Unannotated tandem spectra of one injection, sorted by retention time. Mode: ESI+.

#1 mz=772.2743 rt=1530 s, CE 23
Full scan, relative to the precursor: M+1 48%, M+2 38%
80.9479 100
160.9141 60
236.1241 62
237.0617 72
237.7300 79
606.9788 66
632.7372 70
642.1016 76

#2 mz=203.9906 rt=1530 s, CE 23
57.9527 9
101.8646 10
109.0394 11
125.0287 10
203.9907 100

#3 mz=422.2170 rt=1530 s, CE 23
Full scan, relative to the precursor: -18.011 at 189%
54.0881 78
114.1095 87
305.0166 100
349.3941 86

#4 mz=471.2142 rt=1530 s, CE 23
60.0239 19
84.9617 24
91.0415 14
202.0659 31
327.7280 19
431.6666 14
471.2146 100

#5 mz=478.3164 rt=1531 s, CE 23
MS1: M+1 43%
139.9192 82
147.8552 90
168.0588 82
215.8792 81
347.7262 91
426.7033 84
447.0903 81
472.0878 100

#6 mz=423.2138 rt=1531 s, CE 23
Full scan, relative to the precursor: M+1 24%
87.9651 7
122.0950 6
295.8204 6
423.2135 100

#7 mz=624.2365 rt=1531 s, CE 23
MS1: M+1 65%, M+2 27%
171.0781 85
230.2382 89
230.9946 94
237.7967 81
276.1140 90
310.2542 90
394.9292 90
554.2874 80
608.0803 100

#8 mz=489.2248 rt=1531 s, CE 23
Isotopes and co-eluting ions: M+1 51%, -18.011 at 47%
180.8759 7
266.8371 8
327.1608 8
401.7926 7
417.0962 9
489.2246 100

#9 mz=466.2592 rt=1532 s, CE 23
52.9191 84
99.0707 75
167.9795 100
235.0078 90

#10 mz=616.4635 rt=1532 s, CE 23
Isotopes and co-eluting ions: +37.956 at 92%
109.9465 92
126.9675 89
137.8554 82
170.1261 100
219.1212 87
246.0847 96
482.0901 84

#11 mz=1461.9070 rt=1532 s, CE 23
418.5803 100
719.9022 99

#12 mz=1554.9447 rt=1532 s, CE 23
225.4234 85
318.5934 84
378.1126 81
454.6992 83
482.1197 84
500.3127 91
969.7509 89
1409.8328 100
1471.6060 89

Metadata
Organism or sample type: Homo sapiens
Acquired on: Thermo Orbitrap Exploris 240
Time: 24 hours post infection
Strain: HFF-hTERT fibroblasts
Material: cultured fibroblast cells
Treatment: mock infection
Run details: infection status: Uninfected; sample source: Primary human fibroblast cells (HFF)
Dataset: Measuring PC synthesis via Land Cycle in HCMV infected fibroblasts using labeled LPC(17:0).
